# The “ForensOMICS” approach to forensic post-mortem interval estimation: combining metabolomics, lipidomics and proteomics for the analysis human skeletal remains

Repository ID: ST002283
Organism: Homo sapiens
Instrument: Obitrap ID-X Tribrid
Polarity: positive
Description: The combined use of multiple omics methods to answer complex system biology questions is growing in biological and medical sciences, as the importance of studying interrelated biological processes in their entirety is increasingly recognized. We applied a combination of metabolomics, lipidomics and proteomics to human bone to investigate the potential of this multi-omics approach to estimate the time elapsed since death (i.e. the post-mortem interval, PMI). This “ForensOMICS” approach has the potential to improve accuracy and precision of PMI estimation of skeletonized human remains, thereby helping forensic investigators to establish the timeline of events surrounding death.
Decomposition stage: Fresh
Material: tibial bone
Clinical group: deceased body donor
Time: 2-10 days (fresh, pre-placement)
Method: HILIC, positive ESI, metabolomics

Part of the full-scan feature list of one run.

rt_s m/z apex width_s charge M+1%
598 549.2754 7.2e4 4 - -
598 449.2115 6.4e4 5 - -
598 638.4697 6.0e4 5 - -
598 590.2895 5.1e4 5 - -
599 307.1368 2.1e5 4 1 11
599 324.9458 8.7e4 7 - -
599 173.4587 8.2e4 3 - -
599 139.9874 7.9e4 3 - -
599 367.9886 7.5e4 5 - -
600 253.1264 3.4e5 3 - -
600 475.2268 2.7e5 5 1 24
600 378.1745 2.5e5 3 1 20
600 393.1855 2.5e5 4 1 15
600 437.2112 2.1e5 6 1 17
600 324.1633 2.0e5 6 - -
600 189.1228 2.0e5 6 1 8
600 287.2182 1.9e5 5 1 14
600 392.1902 1.8e5 7 - -
600 532.2483 1.8e5 5 1 30
600 254.1104 1.4e5 3 - -
600 464.2222 1.4e5 4 1 19
600 231.1445 1.3e5 4 - -
600 453.2450 1.3e5 6 1 32
600 564.2737 1.3e5 5 1 19
600 356.1922 1.2e5 5 - -
600 322.1477 1.0e5 5 - -
600 340.1586 1.0e5 4 - -
600 463.2270 9.3e4 6 - -
600 429.2926 8.8e4 3 - -
600 561.2378 8.5e4 3 - -
600 631.3161 7.3e4 4 - -
600 359.1919 6.8e4 5 - -
600 211.1047 6.7e4 5 - -
600 546.2634 6.5e4 3 - -
600 395.2009 6.4e4 3 - -
600 490.2379 6.4e4 7 - -
600 479.2215 5.8e4 5 - -
600 534.2633 5.6e4 6 - -
600 134.0184 5.6e4 5 - -
600 575.2896 5.4e4 7 - -
600 382.2559 5.0e4 5 - -
600 382.2082 2.0e5 9 1 22
600 281.1213 1.8e5 9 - -
600 404.1899 1.6e5 5 1 23
600 591.2854 1.0e5 6 - -
600 644.3108 8.3e4 5 - -
600 577.2694 7.0e4 3 - -
600 315.1766 6.8e4 4 - -
600 389.9706 6.7e4 5 - -
600 408.1848 6.4e4 4 - -
601 129.0654 1.6e5 5 - -
601 310.1477 6.2e4 4 - -
602 372.1874 1.8e5 5 1 16
602 352.1585 1.3e5 4 - -
602 506.2323 9.4e4 3 - -
602 520.2477 8.9e4 5 - -
602 547.2591 7.3e4 4 - -
602 239.1107 6.6e4 6 - -
602 531.2523 2.1e5 4 - -
602 269.1212 1.4e5 6 - -
602 343.2081 1.0e5 4 - -
602 509.2704 9.1e4 5 1 29
602 301.2338 7.2e4 5 - -
602 211.1159 7.2e4 3 - -
602 505.2375 5.3e4 6 - -
603 435.1953 1.9e5 5 1 23
604 301.1497 2.0e5 4 1 12
604 413.2137 1.1e5 5 - -
604 689.3319 9.1e4 3 - -
604 478.2375 6.8e4 6 - -
604 251.1107 6.2e4 4 - -
605 295.1367 1.3e5 9 - -
605 173.4615 8.6e4 2 - -
607 132.0650 1.9e5 9 - -
607 235.0780 9.5e4 4 - -
607 281.9036 6.5e4 18 - -
607 355.9770 5.4e4 4 - -
607 384.2715 5.5e4 4 - -
608 773.3840 5.9e4 6 - -
608 255.2171 5.2e4 4 - -
609 274.0912 5.0e4 3 - -
610 296.1320 8.0e4 5 - -
610 230.1968 9.8e4 5 - -
610 260.1708 6.9e4 5 - -
610 266.1102 5.1e4 5 - -
611 181.0577 1.7e5 3 - -
611 244.1284 1.5e5 6 1 12
611 526.2603 5.5e4 4 - -
611 414.1977 5.5e4 5 - -
611 203.0396 5.3e4 3 - -
611 352.1584 7.4e4 6 - -
611 453.2448 6.4e4 5 - -
612 189.1340 2.4e5 5 1 10
613 393.1853 6.1e4 6 - -
613 412.2183 5.4e4 5 - -
614 579.9263 5.1e4 42 - -
614 510.2658 5.1e4 8 1 29
614 173.0915 3.4e5 5 1 7
614 116.0702 7.2e4 11 - -
615 341.1247 1.3e5 5 - -
615 229.1176 2.0e5 5 1 13
617 343.2082 6.5e4 6 - -
619 228.1812 2.8e5 5 1 11
619 286.1389 8.7e4 8 - -
619 441.2447 5.2e4 5 - -
619 281.1211 2.2e5 6 - -
619 241.2015 8.0e4 5 - -
619 463.2268 6.6e4 4 - -
620 125.9858 1.4e5 3 - -
620 259.1392 5.1e4 10 - -
621 164.0289 1.9e5 7 - -
621 300.1657 9.0e4 4 - -
621 300.0033 6.0e4 7 - -
621 572.4305 5.9e4 4 - -
621 383.1921 5.8e4 8 - -
622 449.2109 6.3e4 7 - -
622 521.2431 5.0e4 4 - -
622 506.2318 9.6e4 6 1 36
623 173.4601 1.4e5 2 - -
624 423.1958 5.4e4 6 - -
624 366.1743 5.2e4 5 - -
624 546.2631 1.5e5 3 1 20
624 393.1852 1.0e5 3 - -
624 535.2583 9.1e4 3 1 20
624 532.2475 8.9e4 4 - -
624 352.1584 7.8e4 5 - -
624 414.2452 6.9e4 3 1 30
624 382.2558 6.6e4 4 - -
624 510.2657 5.5e4 5 - -
624 594.4435 5.3e4 7 - -
626 285.1549 1.6e5 6 1 14
626 307.1368 1.5e5 5 1 19
626 437.2111 5.0e4 5 - -
627 287.2182 9.7e4 5 1 15
629 156.1491 2.1e5 4 1 9
629 225.0952 6.1e4 5 - -
631 118.0858 3.1e5 39 - -
631 246.1553 1.5e5 5 - -
631 549.4143 1.4e5 43 - -
631 378.1744 7.7e4 3 - -
631 317.1922 7.3e4 3 - -
632 130.1586 3.1e5 32 - -
632 356.1921 1.4e5 5 1 17
633 259.1392 6.5e4 5 - -
634 365.1050 1.0e5 4 1 17
634 281.9037 6.9e4 94 - -
634 281.1211 5.8e4 5 - -
635 501.2444 8.3e4 5 1 23
637 130.1586 2.7e5 3 - -
637 510.2658 5.8e4 8 - -
639 286.1389 6.0e4 6 - -
639 283.1869 1.3e5 5 1 13
640 258.1093 1.6e5 4 1 12
641 281.1212 8.7e4 4 - -
641 398.2029 8.7e4 4 - -
641 533.7169 5.2e4 3 - -
642 344.2398 5.0e4 6 - -
643 130.0495 5.4e4 6 - -
644 342.1765 6.5e4 6 - -
645 166.0528 1.2e5 7 - -
646 439.2292 5.6e4 9 - -
647 513.3857 5.7e4 18 - -
647 522.9994 5.5e4 6 - -
647 643.4044 5.2e4 15 - -
648 150.0133 8.6e4 6 - -
648 112.0865 5.7e4 6 - -
648 173.4588 5.3e4 2 - -
649 356.2399 6.7e4 6 - -
650 379.2086 7.8e4 5 - -
651 188.1752 1.5e5 5 - -
651 558.2655 5.5e4 5 1 40
653 202.1656 2.4e5 4 1 9
653 257.1964 5.9e4 5 - -
653 173.4586 5.2e4 6 - -
659 726.0205 1.5e5 6 1 13
659 285.2025 9.3e4 4 - -
659 131.1287 8.5e4 5 - -
659 557.4114 7.7e4 13 - -
659 616.4574 6.7e4 2 - -
659 240.1798 5.7e4 14 - -
660 356.2399 5.0e4 5 - -
661 652.4096 6.7e4 65 - -
661 682.4954 6.5e4 11 - -
662 186.1343 6.8e4 5 - -
662 218.2220 5.5e4 6 - -
663 143.9964 9.2e4 41 - -
666 118.0858 3.4e5 37 - -
666 130.1586 3.3e5 10 - -
666 125.9858 2.8e5 27 - -
666 432.2794 1.8e5 65 1 17
666 476.3055 1.7e5 36 - -
666 520.3313 1.4e5 99 1 26
666 220.1497 8.9e4 6 3 68
666 401.2613 6.1e4 5 - -
666 173.4594 5.9e4 2 - -
666 567.0260 5.0e4 3 - -
666 328.2325 1.1e5 4 - -
666 564.3573 1.0e5 35 - -
666 527.4013 9.6e4 20 - -
666 284.2059 6.5e4 23 - -
